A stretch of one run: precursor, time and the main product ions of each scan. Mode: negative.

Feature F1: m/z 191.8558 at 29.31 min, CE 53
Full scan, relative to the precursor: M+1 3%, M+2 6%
- DOMINANT (>60%): 61.9883
- MAJOR (25-60%): 145.8636, 163.8739
- MINOR (5-25%): 66.0098, 91.9902, 191.8567
- TRACE (<5%): 63.9927, 71.0522, 98.1115, 115.8882, 187.7771

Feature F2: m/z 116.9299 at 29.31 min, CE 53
- DOMINANT (>60%): 99.9268
- MAJOR (25-60%): 116.9299
- TRACE (<5%): 73.0299, 80.0719, 90.0105, 91.9921

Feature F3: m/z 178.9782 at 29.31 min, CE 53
- DOMINANT (>60%): 84.9912
- MINOR (5-25%): 58.0066, 81.0816, 90.9255, 108.0033

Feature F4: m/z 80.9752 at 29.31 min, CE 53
- DOMINANT (>60%): 53.0221, 53.0304, 58.0769, 62.9442, 63.0177, 69.9196, 70.0209, 71.9082, 77.9098

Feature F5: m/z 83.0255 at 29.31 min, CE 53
- DOMINANT (>60%): 83.0255
- MINOR (5-25%): 53.5451, 53.5800, 67.5582, 71.4999

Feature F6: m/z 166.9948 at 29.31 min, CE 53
- DOMINANT (>60%): 68.9958
- MINOR (5-25%): 100.9136, 146.0339, 162.8997

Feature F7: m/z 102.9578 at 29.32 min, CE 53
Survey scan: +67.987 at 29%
- DOMINANT (>60%): 61.9884
- MAJOR (25-60%): 59.0141, 91.9932
- MINOR (5-25%): 75.0095

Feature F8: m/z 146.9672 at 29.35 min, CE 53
- DOMINANT (>60%): 61.9884

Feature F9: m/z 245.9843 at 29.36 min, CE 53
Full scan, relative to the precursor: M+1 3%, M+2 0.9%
- DOMINANT (>60%): 61.9883
- TRACE (<5%): 68.9959

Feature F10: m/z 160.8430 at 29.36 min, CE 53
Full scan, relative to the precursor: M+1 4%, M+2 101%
- DOMINANT (>60%): 160.8434
- MINOR (5-25%): 91.9902
- TRACE (<5%): 50.0327, 59.2102, 79.2483, 79.5910, 83.3271, 125.3277

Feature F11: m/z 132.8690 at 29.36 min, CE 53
- DOMINANT (>60%): 68.9959, 132.8692
- MINOR (5-25%): 71.9544, 91.9927, 112.9871

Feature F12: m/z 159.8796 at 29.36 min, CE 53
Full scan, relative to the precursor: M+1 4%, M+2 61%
- DOMINANT (>60%): 61.9883
- MAJOR (25-60%): 141.8694, 159.8809
- MINOR (5-25%): 91.9895, 91.9945, 101.0174, 123.9388

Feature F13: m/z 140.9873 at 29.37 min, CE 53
- DOMINANT (>60%): 68.9959, 91.9915
- MAJOR (25-60%): 51.3016, 51.7792, 93.6956, 95.3289, 125.7207

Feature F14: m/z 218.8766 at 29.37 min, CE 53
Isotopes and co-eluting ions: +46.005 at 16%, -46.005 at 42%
- DOMINANT (>60%): 61.9883
- MAJOR (25-60%): 154.9485
- MINOR (5-25%): 68.9959, 76.9703, 91.9930, 172.8837, 172.9599
- TRACE (<5%): 57.9329

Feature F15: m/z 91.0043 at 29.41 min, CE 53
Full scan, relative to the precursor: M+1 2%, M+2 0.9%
- DOMINANT (>60%): 50.8810, 82.7512

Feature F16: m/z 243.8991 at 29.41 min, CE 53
- DOMINANT (>60%): 61.9883
- TRACE (<5%): 89.9267, 103.9216, 197.9075, 243.8987

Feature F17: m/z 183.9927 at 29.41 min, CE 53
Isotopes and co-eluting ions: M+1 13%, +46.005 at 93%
- DOMINANT (>60%): 68.9958
- MAJOR (25-60%): 69.9992
- MINOR (5-25%): 112.9872, 113.9904
- TRACE (<5%): 70.9919, 83.0476, 91.9911, 103.8657, 137.9062, 151.0723, 166.9716

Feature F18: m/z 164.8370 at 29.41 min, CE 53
- DOMINANT (>60%): 164.8368
- MAJOR (25-60%): 61.9883, 91.9932
- MINOR (5-25%): 65.0245, 89.0552, 119.0986, 127.1586, 146.9983

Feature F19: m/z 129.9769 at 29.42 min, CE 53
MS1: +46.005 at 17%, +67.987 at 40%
- DOMINANT (>60%): 61.9883
- TRACE (<5%): 57.0865, 91.9898, 123.9659

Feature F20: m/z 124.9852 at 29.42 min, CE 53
- DOMINANT (>60%): 61.9883
- MINOR (5-25%): 91.9925
- TRACE (<5%): 60.0837, 67.2702, 75.1787, 75.3367, 104.8336, 114.1793

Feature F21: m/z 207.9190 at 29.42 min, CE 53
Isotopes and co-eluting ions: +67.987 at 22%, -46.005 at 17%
- DOMINANT (>60%): 61.9884
- MINOR (5-25%): 87.9259, 155.1262, 203.0712

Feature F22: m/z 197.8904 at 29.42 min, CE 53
- DOMINANT (>60%): 61.9883
- MINOR (5-25%): 68.9959, 91.9922, 162.8408

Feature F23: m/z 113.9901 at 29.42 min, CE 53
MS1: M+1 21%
- DOMINANT (>60%): 68.9958, 69.9991
- MINOR (5-25%): 53.5495, 74.3378, 95.6508, 103.7523

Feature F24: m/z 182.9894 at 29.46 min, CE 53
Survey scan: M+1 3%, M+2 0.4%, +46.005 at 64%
- DOMINANT (>60%): 68.9958
- MAJOR (25-60%): 112.9871

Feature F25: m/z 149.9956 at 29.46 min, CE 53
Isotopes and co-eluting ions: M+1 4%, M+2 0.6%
- DOMINANT (>60%): 149.9957
- MAJOR (25-60%): 106.0059
- MINOR (5-25%): 91.9883, 111.9107

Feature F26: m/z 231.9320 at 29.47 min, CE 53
- DOMINANT (>60%): 61.9883
- MINOR (5-25%): 99.9269
- TRACE (<5%): 91.9888, 91.9937, 146.9673, 152.9143, 194.9773

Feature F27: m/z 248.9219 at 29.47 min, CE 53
- DOMINANT (>60%): 99.9268
- MAJOR (25-60%): 61.9883
- MINOR (5-25%): 61.0474, 91.9906, 92.9209

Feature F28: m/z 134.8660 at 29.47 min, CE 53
- DOMINANT (>60%): 134.8668
- MINOR (5-25%): 71.0141, 91.9913, 99.9264, 130.8598

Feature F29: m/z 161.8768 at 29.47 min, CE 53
- DOMINANT (>60%): 61.9884, 99.9269, 115.9222, 143.8667
- MAJOR (25-60%): 88.0306, 161.8774
- MINOR (5-25%): 92.9158

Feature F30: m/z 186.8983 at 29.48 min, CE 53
- DOMINANT (>60%): 61.9884
- MAJOR (25-60%): 122.8957
- MINOR (5-25%): 140.8721, 186.8983

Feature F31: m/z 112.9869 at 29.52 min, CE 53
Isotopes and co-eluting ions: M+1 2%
- DOMINANT (>60%): 68.9959
- TRACE (<5%): 112.9871

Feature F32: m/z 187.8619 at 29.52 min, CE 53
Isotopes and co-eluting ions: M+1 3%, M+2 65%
- DOMINANT (>60%): 61.9883, 141.8694
- MAJOR (25-60%): 159.8800
- MINOR (5-25%): 187.8619

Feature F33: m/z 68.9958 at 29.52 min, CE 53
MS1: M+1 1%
- DOMINANT (>60%): 69.0095
- MINOR (5-25%): 68.2403

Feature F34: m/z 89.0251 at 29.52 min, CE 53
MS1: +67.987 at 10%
- DOMINANT (>60%): 89.0249
- MINOR (5-25%): 56.5142, 57.5987, 58.6867

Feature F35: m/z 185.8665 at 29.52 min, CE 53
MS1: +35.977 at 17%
- DOMINANT (>60%): 61.9883, 139.8739
- MAJOR (25-60%): 157.8853
- MINOR (5-25%): 91.9905, 96.8905, 139.9041

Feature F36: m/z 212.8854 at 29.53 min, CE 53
- DOMINANT (>60%): 61.9883, 120.9001
- MAJOR (25-60%): 91.9913
- MINOR (5-25%): 68.9961, 82.0734, 110.1277, 163.9615, 166.8925

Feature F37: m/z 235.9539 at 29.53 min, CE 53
- DOMINANT (>60%): 61.9883
- MINOR (5-25%): 91.9899, 175.4789
- TRACE (<5%): 58.5880, 61.2838, 131.1798

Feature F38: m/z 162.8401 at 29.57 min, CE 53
- DOMINANT (>60%): 61.9883
- MAJOR (25-60%): 162.8406
- TRACE (<5%): 116.9218, 118.9941

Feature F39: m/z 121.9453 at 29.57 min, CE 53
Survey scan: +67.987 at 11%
- DOMINANT (>60%): 61.9883
- TRACE (<5%): 52.7209, 55.5338, 91.9896, 94.0312

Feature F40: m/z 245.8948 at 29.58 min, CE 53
- DOMINANT (>60%): 61.9883
- TRACE (<5%): 68.9959

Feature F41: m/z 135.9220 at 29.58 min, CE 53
- DOMINANT (>60%): 61.9883
- MINOR (5-25%): 82.9771, 96.2221
- TRACE (<5%): 54.1855

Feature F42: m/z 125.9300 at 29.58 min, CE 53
- DOMINANT (>60%): 125.9301
- MAJOR (25-60%): 68.6426
- MINOR (5-25%): 52.6890, 56.5582

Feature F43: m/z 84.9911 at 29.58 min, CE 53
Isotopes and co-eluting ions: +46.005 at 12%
- DOMINANT (>60%): 84.9915
- MINOR (5-25%): 50.5661, 56.3497, 56.6512, 63.3430, 75.0934

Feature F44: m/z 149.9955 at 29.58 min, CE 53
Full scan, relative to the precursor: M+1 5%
- DOMINANT (>60%): 52.3986, 70.5168, 70.6556, 101.0471, 115.3287

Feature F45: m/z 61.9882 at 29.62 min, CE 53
- DOMINANT (>60%): 61.9883

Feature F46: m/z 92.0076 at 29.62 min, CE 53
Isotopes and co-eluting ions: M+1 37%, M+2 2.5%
- DOMINANT (>60%): 53.9698, 61.6049, 69.8188, 74.8540, 79.1677, 81.9135

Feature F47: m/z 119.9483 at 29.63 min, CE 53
- DOMINANT (>60%): 61.9884
- TRACE (<5%): 91.9905

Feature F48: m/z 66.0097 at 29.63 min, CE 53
- DOMINANT (>60%): 66.0098
- TRACE (<5%): 65.8976

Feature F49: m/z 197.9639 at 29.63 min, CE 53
- DOMINANT (>60%): 61.9883
- MINOR (5-25%): 68.9958, 91.9926, 162.8394
- TRACE (<5%): 116.1357, 155.1078

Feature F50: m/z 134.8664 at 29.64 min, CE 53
- DOMINANT (>60%): 134.8668
- MINOR (5-25%): 90.9202, 99.9270

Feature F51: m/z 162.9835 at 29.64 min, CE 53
- DOMINANT (>60%): 61.9883
- MINOR (5-25%): 118.9940
- TRACE (<5%): 91.9911, 99.8877, 152.9668

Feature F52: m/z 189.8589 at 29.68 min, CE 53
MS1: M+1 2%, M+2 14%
- DOMINANT (>60%): 61.9884
- MAJOR (25-60%): 143.8664, 161.8770
- MINOR (5-25%): 189.8596
- TRACE (<5%): 66.9664, 91.9885, 91.9932, 123.1324, 148.1870, 185.0126

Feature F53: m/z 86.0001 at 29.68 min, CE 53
- DOMINANT (>60%): 86.0002
- TRACE (<5%): 53.8323, 57.7318, 62.4185, 62.4733, 68.7966, 78.5704, 78.8032

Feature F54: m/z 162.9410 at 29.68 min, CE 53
- DOMINANT (>60%): 61.9883
- TRACE (<5%): 68.9957, 68.9994, 91.9880, 91.9929, 94.0015, 118.9943, 141.9516, 158.0919

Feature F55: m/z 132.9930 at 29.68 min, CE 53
- DOMINANT (>60%): 68.9959
- MINOR (5-25%): 91.9929, 112.9869, 115.0057

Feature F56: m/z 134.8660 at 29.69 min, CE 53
- DOMINANT (>60%): 134.8668
- MINOR (5-25%): 66.0051, 99.9268

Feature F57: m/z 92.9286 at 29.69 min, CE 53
- DOMINANT (>60%): 65.0145
- MAJOR (25-60%): 64.0068, 65.9984, 92.9290

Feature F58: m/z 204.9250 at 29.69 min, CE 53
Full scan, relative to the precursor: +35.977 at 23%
- DOMINANT (>60%): 61.9883
- MINOR (5-25%): 91.9895, 146.4765
- TRACE (<5%): 51.6546, 65.1564, 81.3778

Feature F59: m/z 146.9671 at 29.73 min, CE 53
- DOMINANT (>60%): 61.9884

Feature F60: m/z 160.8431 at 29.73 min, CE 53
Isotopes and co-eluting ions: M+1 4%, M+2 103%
- DOMINANT (>60%): 160.8434
- MINOR (5-25%): 91.3949, 91.9917
- TRACE (<5%): 52.8945, 53.6086

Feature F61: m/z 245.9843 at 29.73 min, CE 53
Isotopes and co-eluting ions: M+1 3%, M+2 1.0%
- DOMINANT (>60%): 61.9883
- TRACE (<5%): 68.9958

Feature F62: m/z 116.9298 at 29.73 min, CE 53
- DOMINANT (>60%): 99.9269
- MAJOR (25-60%): 116.9300
- TRACE (<5%): 53.9385, 73.0300, 90.0107, 91.9924

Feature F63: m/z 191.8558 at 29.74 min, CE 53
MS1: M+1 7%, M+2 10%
- DOMINANT (>60%): 61.9883
- MAJOR (25-60%): 145.8639
- MINOR (5-25%): 58.8874, 89.0091, 92.9988, 106.0677, 155.1194, 163.8740

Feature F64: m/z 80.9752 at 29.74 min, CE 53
- DOMINANT (>60%): 59.3949, 66.8312, 73.0928

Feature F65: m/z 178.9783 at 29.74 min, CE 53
- DOMINANT (>60%): 84.9913
- MINOR (5-25%): 50.9974, 78.8955, 78.9959, 91.9921, 168.1611

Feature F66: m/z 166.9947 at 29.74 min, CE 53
- DOMINANT (>60%): 68.9958
- MINOR (5-25%): 52.6922, 54.7568, 71.4195, 73.5801, 82.4116

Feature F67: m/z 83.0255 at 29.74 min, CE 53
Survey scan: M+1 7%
- DOMINANT (>60%): 83.0256
- MINOR (5-25%): 51.4781

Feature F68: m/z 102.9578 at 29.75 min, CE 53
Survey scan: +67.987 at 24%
- DOMINANT (>60%): 61.9884
- MAJOR (25-60%): 59.0138, 71.7572
- MINOR (5-25%): 53.5810, 53.9591, 60.6585

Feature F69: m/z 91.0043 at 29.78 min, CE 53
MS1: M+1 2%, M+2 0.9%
- DOMINANT (>60%): 67.6831

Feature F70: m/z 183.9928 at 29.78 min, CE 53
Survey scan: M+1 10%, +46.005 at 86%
- DOMINANT (>60%): 68.9958
- MAJOR (25-60%): 69.9992
- MINOR (5-25%): 112.9874, 113.9904
- TRACE (<5%): 91.9920, 119.9526, 183.9930

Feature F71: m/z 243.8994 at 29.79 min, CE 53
- DOMINANT (>60%): 61.9883
- TRACE (<5%): 54.0390, 56.0231, 89.9266, 243.9005

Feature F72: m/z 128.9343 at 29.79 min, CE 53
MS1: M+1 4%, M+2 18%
- DOMINANT (>60%): 84.9437
- MAJOR (25-60%): 91.9908
- MINOR (5-25%): 52.0562, 92.8776, 98.0210, 123.9560

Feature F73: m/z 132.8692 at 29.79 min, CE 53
- DOMINANT (>60%): 68.9959
- MAJOR (25-60%): 132.8694
- MINOR (5-25%): 91.9913, 112.9872

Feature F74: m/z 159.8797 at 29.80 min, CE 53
- DOMINANT (>60%): 61.9883
- MAJOR (25-60%): 141.8696, 159.8797
- MINOR (5-25%): 71.9677, 91.9903

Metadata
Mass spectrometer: Thermo Q Exactive Orbitrap
Run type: blank
Project: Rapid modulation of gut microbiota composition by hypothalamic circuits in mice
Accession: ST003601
